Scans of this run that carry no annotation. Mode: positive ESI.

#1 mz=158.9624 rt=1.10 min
91.027 ... 107
97.994 ... 503
98.992 ... 183
106.922 ... 100
106.999 ... 1000
107.998 ... 163
116.005 ... 388
137.000 ... 434
138.999 ... 171
146.008 ... 240

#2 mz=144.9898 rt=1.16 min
97.993 ... 1000
104.004 ... 101
105.980 ... 965
106.999 ... 567
114.985 ... 780
115.981 ... 144
116.003 ... 243
116.964 ... 120
123.990 ... 351
134.918 ... 146

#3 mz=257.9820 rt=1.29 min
118.920 ... 83
134.955 ... 548
135.116 ... 83
143.089 ... 87
150.948 ... 93
160.028 ... 83
178.945 ... 1000
179.961 ... 85
180.942 ... 129
256.263 ... 102

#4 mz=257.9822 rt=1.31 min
101.946 ... 60
134.955 ... 324
176.945 ... 65
178.946 ... 1000
178.977 ... 60
179.951 ... 112
180.941 ... 140
181.946 ... 87
196.955 ... 212
218.078 ... 61

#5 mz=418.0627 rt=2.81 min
161.828 ... 112
166.021 ... 182
236.029 ... 204
318.000 ... 1000
319.006 ... 152
341.109 ... 127
363.036 ... 127
365.230 ... 112
415.168 ... 195
415.212 ... 125

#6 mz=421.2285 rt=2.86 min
121.101 ... 90
133.062 ... 98
319.038 ... 145
343.089 ... 94
359.188 ... 117
363.029 ... 223
365.028 ... 98
405.220 ... 95
419.153 ... 132
419.204 ... 1000

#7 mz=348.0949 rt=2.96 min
132.077 ... 168
143.086 ... 128
171.075 ... 145
204.045 ... 127
233.118 ... 118
248.035 ... 1000
249.036 ... 242
314.181 ... 119
317.146 ... 174
331.194 ... 119

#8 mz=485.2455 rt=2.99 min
95.047 ... 797
175.078 ... 810
246.078 ... 975
268.000 ... 747
276.234 ... 696
338.252 ... 722
370.173 ... 722
373.158 ... 899
396.146 ... 709
410.114 ... 1000

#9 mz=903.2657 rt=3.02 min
263.012 ... 367
285.020 ... 87
307.004 ... 90
350.992 ... 360
351.990 ... 56
352.987 ... 69
407.055 ... 150
463.115 ... 1000
464.119 ... 241
465.115 ... 125

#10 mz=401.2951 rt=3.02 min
151.076 ... 622
160.959 ... 622
183.992 ... 966
226.048 ... 744
286.176 ... 722
290.030 ... 1000
321.142 ... 933
344.075 ... 822
359.687 ... 666
399.165 ... 900

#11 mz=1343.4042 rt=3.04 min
350.992 ... 61
407.055 ... 169
463.117 ... 1000
464.119 ... 185
465.115 ... 102
903.246 ... 250
904.247 ... 104
905.247 ... 54

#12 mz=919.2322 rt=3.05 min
278.977 ... 813
279.982 ... 201
296.987 ... 212
397.987 ... 269
479.085 ... 203
481.197 ... 188
485.092 ... 259
518.999 ... 1000
519.997 ... 303
521.004 ... 187

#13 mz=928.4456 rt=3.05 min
241.030 ... 348
263.012 ... 431
284.996 ... 665
350.991 ... 357
385.049 ... 464
407.051 ... 438
463.117 ... 1000
485.099 ... 606
486.103 ... 300
488.294 ... 357

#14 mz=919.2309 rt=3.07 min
234.989 ... 269
241.031 ... 230
278.976 ... 840
285.022 ... 221
423.025 ... 215
479.092 ... 555
519.002 ... 1000
520.004 ... 232
819.165 ... 262
820.163 ... 278

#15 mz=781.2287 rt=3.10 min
151.983 ... 330
195.024 ... 195
241.030 ... 654
263.010 ... 191
285.020 ... 1000
287.021 ... 142
329.008 ... 190
341.083 ... 702
342.085 ... 296
463.113 ... 236

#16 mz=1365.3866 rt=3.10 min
479.089 ... 191
485.100 ... 1000
486.102 ... 305
518.999 ... 223
719.101 ... 174
919.208 ... 211
920.214 ... 212
921.210 ... 393
925.220 ... 516
926.231 ... 183

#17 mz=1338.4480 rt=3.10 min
350.992 ... 60
407.055 ... 189
463.119 ... 1000
464.121 ... 122
465.115 ... 41
903.247 ... 243
904.250 ... 69

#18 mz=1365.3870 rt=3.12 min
485.100 ... 1000
486.102 ... 257
518.999 ... 213
521.004 ... 160
621.049 ... 156
721.103 ... 170
919.207 ... 202
920.214 ... 178
921.208 ... 276
925.227 ... 393

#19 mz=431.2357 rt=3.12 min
109.098 ... 564
232.068 ... 393
260.003 ... 772
278.981 ... 407
285.137 ... 414
303.997 ... 422
315.144 ... 1000
373.157 ... 414
393.287 ... 407
429.221 ... 664

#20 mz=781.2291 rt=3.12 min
151.982 ... 283
241.031 ... 771
263.014 ... 151
285.020 ... 1000
286.019 ... 118
287.018 ... 182
341.082 ... 892
342.085 ... 133
343.084 ... 153
463.124 ... 130

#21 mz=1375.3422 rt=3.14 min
294.950 ... 312
395.002 ... 272
534.973 ... 1000
535.976 ... 351
536.966 ... 295
635.025 ... 535
735.080 ... 206
935.183 ... 882
936.186 ... 504
937.183 ... 282

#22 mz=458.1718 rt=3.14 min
151.983 ... 357
191.945 ... 621
241.032 ... 864
260.006 ... 452
263.012 ... 340
278.977 ... 1000
285.018 ... 781
296.989 ... 342
347.981 ... 818
407.058 ... 388

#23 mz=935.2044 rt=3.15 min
233.934 ... 195
250.961 ... 194
285.019 ... 281
294.949 ... 1000
385.076 ... 154
495.285 ... 152
534.977 ... 317
735.072 ... 163
835.137 ... 258
935.195 ... 190

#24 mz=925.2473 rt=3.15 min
241.031 ... 227
278.981 ... 229
284.996 ... 1000
352.021 ... 235
385.047 ... 263
463.117 ... 291
485.098 ... 980
505.013 ... 362
922.009 ... 832
923.007 ... 285

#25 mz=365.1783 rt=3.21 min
135.060 ... 652
163.081 ... 1000
163.115 ... 686
165.009 ... 798
247.075 ... 708
261.160 ... 641
331.170 ... 708
342.920 ... 629
345.190 ... 629
363.214 ... 820

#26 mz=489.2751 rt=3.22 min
105.068 ... 414
157.113 ... 379
181.125 ... 358
198.114 ... 365
261.137 ... 400
271.101 ... 400
329.167 ... 1000
358.193 ... 407
373.184 ... 552
487.212 ... 572

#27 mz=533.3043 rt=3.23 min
163.038 ... 566
253.888 ... 391
315.137 ... 434
317.165 ... 416
329.155 ... 404
430.060 ... 518
474.040 ... 578
475.044 ... 1000
476.032 ... 506
531.290 ... 633

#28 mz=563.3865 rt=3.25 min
161.065 ... 813
173.102 ... 788
207.098 ... 750
215.146 ... 738
263.131 ... 1000
315.118 ... 850
323.185 ... 788
333.179 ... 725
515.182 ... 713
549.251 ... 813

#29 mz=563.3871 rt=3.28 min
161.985 ... 527
180.149 ... 545
194.099 ... 500
195.143 ... 491
217.115 ... 589
408.087 ... 491
488.166 ... 473
521.242 ... 482
561.258 ... 982
561.340 ... 1000

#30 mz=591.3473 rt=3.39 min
285.159 ... 889
293.055 ... 717
415.153 ... 747
427.200 ... 737
466.212 ... 838
512.237 ... 788
548.270 ... 788
575.279 ... 1000
589.265 ... 828
589.346 ... 859

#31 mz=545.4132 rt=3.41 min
109.069 ... 552
241.136 ... 1000
249.111 ... 800
300.181 ... 629
315.144 ... 600
316.125 ... 572
329.152 ... 695
373.175 ... 762
377.178 ... 562
431.214 ... 591

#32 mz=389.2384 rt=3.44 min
136.974 ... 134
176.079 ... 97
177.095 ... 94
279.164 ... 114
299.195 ... 149
308.971 ... 139
310.977 ... 99
355.190 ... 95
378.192 ... 110
387.213 ... 1000

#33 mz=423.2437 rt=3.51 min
126.029 ... 161
149.032 ... 172
174.062 ... 158
289.130 ... 254
296.126 ... 262
333.199 ... 172
351.662 ... 169
419.243 ... 166
420.244 ... 462
421.254 ... 1000

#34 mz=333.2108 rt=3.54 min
100.059 ... 108
132.077 ... 159
135.086 ... 104
178.947 ... 127
232.039 ... 1000
257.981 ... 99
276.027 ... 190
316.189 ... 134
317.213 ... 144
331.183 ... 132

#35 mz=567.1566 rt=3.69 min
214.046 ... 101
322.018 ... 54
367.037 ... 281
389.043 ... 63
411.030 ... 729
412.031 ... 131
413.026 ... 63
467.092 ... 1000
468.093 ... 188
469.091 ... 98

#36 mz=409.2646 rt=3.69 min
105.033 ... 714
128.062 ... 792
201.124 ... 1000
211.099 ... 688
214.980 ... 649
225.084 ... 662
240.083 ... 701
247.097 ... 649
345.065 ... 649
368.203 ... 662

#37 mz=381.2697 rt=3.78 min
101.059 ... 720
117.067 ... 750
144.091 ... 735
187.133 ... 720
191.135 ... 750
198.084 ... 838
207.118 ... 794
215.183 ... 765
274.134 ... 1000
360.143 ... 809

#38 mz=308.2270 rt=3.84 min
124.040 ... 114
164.103 ... 119
165.111 ... 132
180.099 ... 162
182.118 ... 127
206.115 ... 1000
230.958 ... 141
233.151 ... 158
290.204 ... 196
306.172 ... 346

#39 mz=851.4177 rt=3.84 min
125.061 ... 93
187.071 ... 86
315.202 ... 95
433.249 ... 119
434.263 ... 144
437.191 ... 1000
438.200 ... 300
510.243 ... 95
565.082 ... 86
631.337 ... 90

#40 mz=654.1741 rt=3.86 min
227.160 ... 240
290.218 ... 240
367.016 ... 295
369.189 ... 244
437.193 ... 504
454.049 ... 1000
498.048 ... 685
554.101 ... 303
598.094 ... 822
652.314 ... 291

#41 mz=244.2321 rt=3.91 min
123.002 ... 241
162.970 ... 550
165.108 ... 304
183.171 ... 660
187.047 ... 241
192.130 ... 241
197.125 ... 324
206.077 ... 262
226.216 ... 393
227.201 ... 1000

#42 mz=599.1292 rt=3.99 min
170.059 ... 185
355.185 ... 150
357.206 ... 116
399.013 ... 221
442.999 ... 1000
444.007 ... 194
444.998 ... 87
499.062 ... 925
500.062 ... 317
501.061 ... 176

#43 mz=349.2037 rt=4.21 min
147.078 ... 1000
188.905 ... 667
211.104 ... 643
236.096 ... 702
288.879 ... 702
290.163 ... 845
294.129 ... 643
301.216 ... 774
327.406 ... 715
347.255 ... 905

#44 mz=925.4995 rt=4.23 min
141.070 ... 105
269.027 ... 99
321.124 ... 116
631.343 ... 107
656.987 ... 103
677.988 ... 187
823.652 ... 127
922.010 ... 1000
923.010 ... 179
925.494 ... 136

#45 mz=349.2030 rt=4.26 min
98.106 ... 806
165.126 ... 881
181.132 ... 806
185.065 ... 851
226.954 ... 821
244.936 ... 821
262.139 ... 806
326.172 ... 866
347.172 ... 941
347.258 ... 1000

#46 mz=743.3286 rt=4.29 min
127.044 ... 694
151.012 ... 612
183.118 ... 612
237.230 ... 741
364.254 ... 624
424.192 ... 718
430.215 ... 682
612.242 ... 942
648.927 ... 706
741.375 ... 1000

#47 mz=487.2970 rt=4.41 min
97.036 ... 699
148.048 ... 856
199.159 ... 663
239.045 ... 627
281.188 ... 651
368.684 ... 687
374.166 ... 651
393.161 ... 627
449.215 ... 687
485.295 ... 1000

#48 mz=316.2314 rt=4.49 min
139.108 ... 320
147.150 ... 367
162.973 ... 1000
178.060 ... 400
180.979 ... 320
212.077 ... 400
240.991 ... 607
273.934 ... 333
280.123 ... 353
297.180 ... 567

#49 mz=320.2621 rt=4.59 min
162.972 ... 1000
165.170 ... 204
180.985 ... 314
240.986 ... 380
251.086 ... 215
260.145 ... 237
281.135 ... 219
301.106 ... 219
301.209 ... 197
318.240 ... 295

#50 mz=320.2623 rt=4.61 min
90.076 ... 273
162.973 ... 1000
240.985 ... 830
241.985 ... 454
242.983 ... 454
259.154 ... 309
261.138 ... 294
282.107 ... 278
303.095 ... 273
318.234 ... 361

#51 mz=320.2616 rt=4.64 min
162.974 ... 1000
164.963 ... 215
193.080 ... 257
208.944 ... 380
224.920 ... 228
240.983 ... 447
258.107 ... 215
283.211 ... 215
310.377 ... 228
318.167 ... 270

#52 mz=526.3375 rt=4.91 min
283.084 ... 966
283.218 ... 915
313.245 ... 898
325.077 ... 881
382.185 ... 983
406.376 ... 1000
419.683 ... 966
455.875 ... 966
460.152 ... 966
511.994 ... 898

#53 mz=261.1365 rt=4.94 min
125.124 ... 611
128.989 ... 611
139.031 ... 667
147.081 ... 667
173.071 ... 667
178.212 ... 597
179.962 ... 888
181.018 ... 625
184.959 ... 972
259.115 ... 1000

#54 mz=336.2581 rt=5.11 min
165.112 ... 1000
166.117 ... 152
167.124 ... 135
177.124 ... 152
180.097 ... 153
182.118 ... 148
194.114 ... 363
257.978 ... 210
318.237 ... 538
334.204 ... 197

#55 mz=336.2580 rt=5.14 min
164.104 ... 189
165.112 ... 1000
166.117 ... 252
180.098 ... 252
182.113 ... 252
221.148 ... 149
257.980 ... 142
318.240 ... 499
319.251 ... 170
320.248 ... 149

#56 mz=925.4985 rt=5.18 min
107.087 ... 97
245.042 ... 84
416.675 ... 91
657.966 ... 91
677.968 ... 82
878.342 ... 88
879.770 ... 84
922.010 ... 1000
923.006 ... 188
925.498 ... 118

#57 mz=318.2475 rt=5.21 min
106.086 ... 521
116.068 ... 121
162.975 ... 175
226.232 ... 68
240.987 ... 150
255.230 ... 157
256.229 ... 83
298.273 ... 128
316.228 ... 102
316.284 ... 1000

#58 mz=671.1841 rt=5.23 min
246.015 ... 140
248.035 ... 197
321.030 ... 155
393.017 ... 121
471.065 ... 1000
472.068 ... 130
473.066 ... 124
571.114 ... 223
572.115 ... 174
671.175 ... 139

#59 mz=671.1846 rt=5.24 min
214.045 ... 89
246.016 ... 83
248.034 ... 78
280.007 ... 213
281.017 ... 96
471.064 ... 1000
472.069 ... 297
473.063 ... 221
571.118 ... 375
572.116 ... 128

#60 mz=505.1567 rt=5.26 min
120.995 ... 179
153.998 ... 171
174.053 ... 233
208.037 ... 200
224.037 ... 1000
226.052 ... 217
299.046 ... 275
449.083 ... 440
450.085 ... 215
451.086 ... 177

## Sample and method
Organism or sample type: Cyanobacteria
MS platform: maXis
Preparation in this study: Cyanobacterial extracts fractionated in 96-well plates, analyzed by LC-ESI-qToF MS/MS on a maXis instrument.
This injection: method: LC-ESI-qToF MS/MS, maXis
Title: Cyanobacteria
MassIVE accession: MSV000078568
